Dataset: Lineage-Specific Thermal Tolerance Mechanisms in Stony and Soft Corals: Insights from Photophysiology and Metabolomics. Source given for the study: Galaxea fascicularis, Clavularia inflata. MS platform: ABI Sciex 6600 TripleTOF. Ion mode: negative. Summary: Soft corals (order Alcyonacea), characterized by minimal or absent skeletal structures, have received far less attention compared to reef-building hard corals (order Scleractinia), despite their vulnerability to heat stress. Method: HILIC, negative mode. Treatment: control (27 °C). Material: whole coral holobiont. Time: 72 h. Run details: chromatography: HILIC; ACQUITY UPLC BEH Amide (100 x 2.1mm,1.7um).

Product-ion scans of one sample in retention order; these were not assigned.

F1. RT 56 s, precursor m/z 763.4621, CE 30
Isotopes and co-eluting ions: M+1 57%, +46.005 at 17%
picco 761.035: 1, picco 763.468: 100

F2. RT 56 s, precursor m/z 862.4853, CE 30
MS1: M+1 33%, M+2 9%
picco 78.918: 16, picco 303.221: 2, picco 305.253: 3, picco 766.518: 54, picco 766.541: 100, picco 766.598: 8, picco 768.546: 93, picco 780.587: 11, picco 830.555: 3, picco 862.481: 4

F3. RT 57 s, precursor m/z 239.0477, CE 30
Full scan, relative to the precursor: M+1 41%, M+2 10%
picco 59.015: 8, picco 78.919: 100, picco 79.957: 15, picco 80.917: 44, picco 83.013: 2, picco 91.026: 3, picco 95.976: 20, picco 97.030: 3, picco 159.095: 77, picco 223.027: 8

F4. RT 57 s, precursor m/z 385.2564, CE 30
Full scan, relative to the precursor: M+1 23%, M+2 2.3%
picco 139.113: 8, picco 169.122: 5, picco 211.131: 7, picco 213.149: 10, picco 221.152: 42, picco 227.130: 9, picco 237.149: 5, picco 253.178: 6, picco 255.198: 6, picco 265.143: 88, picco 293.210: 31, picco 297.168: 100, picco 305.215: 5, picco 317.208: 10

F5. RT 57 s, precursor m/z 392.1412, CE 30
picco 142.050: 100, picco 149.035: 3, picco 177.028: 3, picco 256.236: 4

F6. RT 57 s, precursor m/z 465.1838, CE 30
picco 78.919: 100, picco 80.917: 16, picco 126.059: 2, picco 138.052: 3, picco 258.054: 6, picco 337.234: 3

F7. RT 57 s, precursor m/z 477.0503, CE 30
picco 78.918: 100, picco 80.916: 54, picco 227.023: 46, picco 255.232: 3, picco 284.276: 6, picco 317.208: 5

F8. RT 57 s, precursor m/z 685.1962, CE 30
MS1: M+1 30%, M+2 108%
picco 78.920: 13, picco 561.250: 100, picco 605.283: 2, picco 685.199: 59

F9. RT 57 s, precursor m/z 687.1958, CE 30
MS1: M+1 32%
picco 80.917: 16, picco 561.247: 100, picco 563.258: 8, picco 605.271: 4, picco 687.197: 65

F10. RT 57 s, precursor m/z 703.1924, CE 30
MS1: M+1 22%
picco 78.921: 5, picco 80.916: 12, picco 513.242: 9, picco 577.225: 24, picco 577.247: 100, picco 579.254: 20, picco 621.283: 8, picco 687.203: 14, picco 703.197: 90

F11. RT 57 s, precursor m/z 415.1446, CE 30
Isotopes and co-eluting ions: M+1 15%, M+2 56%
picco 78.919: 100, picco 80.917: 38, picco 174.007: 2

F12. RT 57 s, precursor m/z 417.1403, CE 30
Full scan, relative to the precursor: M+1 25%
picco 59.014: 2, picco 78.919: 9, picco 80.917: 100, picco 227.020: 2, picco 281.247: 9

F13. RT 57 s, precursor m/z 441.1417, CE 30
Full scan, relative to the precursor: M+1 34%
picco 78.918: 49, picco 80.916: 100

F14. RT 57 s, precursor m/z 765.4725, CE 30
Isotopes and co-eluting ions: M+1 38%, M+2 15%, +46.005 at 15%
picco 765.407: 1, picco 765.475: 100

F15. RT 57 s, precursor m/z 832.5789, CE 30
picco 275.200: 4, picco 303.237: 6, picco 738.505: 100, picco 738.557: 3, picco 750.536: 42, picco 752.519: 4, picco 752.559: 16, picco 758.570: 21, picco 765.454: 5, picco 765.496: 12, picco 780.595: 14, picco 782.581: 6, picco 800.532: 7, picco 832.571: 53

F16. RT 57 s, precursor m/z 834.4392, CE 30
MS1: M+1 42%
picco 255.233: 4, picco 275.201: 4, picco 738.507: 100, picco 738.575: 3, picco 739.523: 4, picco 740.522: 68, picco 746.490: 2, picco 750.563: 6, picco 752.556: 10, picco 784.570: 3, picco 802.546: 2, picco 834.447: 19

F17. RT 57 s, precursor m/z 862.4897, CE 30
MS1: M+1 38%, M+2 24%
picco 78.919: 5, picco 305.233: 3, picco 738.497: 3, picco 740.520: 8, picco 752.557: 3, picco 766.541: 100, picco 766.595: 5, picco 768.537: 52, picco 768.564: 26, picco 780.580: 5, picco 788.516: 6, picco 830.539: 3, picco 834.592: 4, picco 862.490: 3

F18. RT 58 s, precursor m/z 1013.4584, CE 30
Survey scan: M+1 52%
picco 78.919: 2, picco 80.916: 7, picco 771.584: 1, picco 865.510: 4, picco 865.544: 1, picco 1010.224: 1, picco 1013.469: 100

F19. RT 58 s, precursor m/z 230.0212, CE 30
picco 80.913: 9, picco 96.962: 95, picco 98.958: 100, picco 169.851: 9, picco 230.019: 93

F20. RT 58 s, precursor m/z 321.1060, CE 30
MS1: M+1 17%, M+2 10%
picco 41.998: 16, picco 65.998: 14, picco 78.918: 83, picco 80.919: 91, picco 112.039: 36, picco 153.043: 52, picco 172.039: 100, picco 231.076: 52, picco 275.070: 42

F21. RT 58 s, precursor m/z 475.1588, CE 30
picco 78.918: 100, picco 80.917: 61, picco 224.066: 6, picco 282.251: 9

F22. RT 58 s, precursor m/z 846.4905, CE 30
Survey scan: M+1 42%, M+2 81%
picco 303.230: 3, picco 750.540: 36, picco 752.558: 100, picco 846.499: 18

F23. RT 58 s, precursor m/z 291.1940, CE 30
picco 78.919: 49, picco 80.922: 59, picco 129.060: 33, picco 163.151: 42, picco 221.886: 55, picco 222.123: 33, picco 224.193: 44, picco 224.780: 44, picco 224.997: 66, picco 226.761: 33, picco 227.264: 33, picco 228.762: 100, picco 229.027: 44, picco 229.191: 44

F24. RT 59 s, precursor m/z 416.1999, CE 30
picco 78.919: 100, picco 80.916: 33, picco 208.977: 4, picco 227.026: 8, picco 416.195: 28

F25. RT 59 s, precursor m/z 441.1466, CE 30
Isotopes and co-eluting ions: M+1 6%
picco 78.919: 34, picco 80.917: 100

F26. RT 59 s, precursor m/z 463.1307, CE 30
picco 78.919: 100, picco 80.917: 11, picco 190.999: 5, picco 226.033: 4, picco 227.197: 4, picco 258.061: 6, picco 406.267: 13

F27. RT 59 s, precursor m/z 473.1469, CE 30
picco 78.919: 100, picco 80.918: 32, picco 224.073: 12, picco 247.130: 13, picco 255.230: 17

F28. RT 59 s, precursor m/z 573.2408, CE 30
picco 78.919: 11, picco 80.917: 100, picco 253.088: 15, picco 255.092: 13, picco 275.204: 36, picco 276.207: 22, picco 277.210: 45

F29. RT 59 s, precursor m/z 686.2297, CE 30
picco 78.918: 17, picco 561.224: 4, picco 561.256: 7, picco 562.248: 100, picco 606.273: 2

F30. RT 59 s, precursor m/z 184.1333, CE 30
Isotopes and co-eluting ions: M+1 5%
picco 78.923: 100
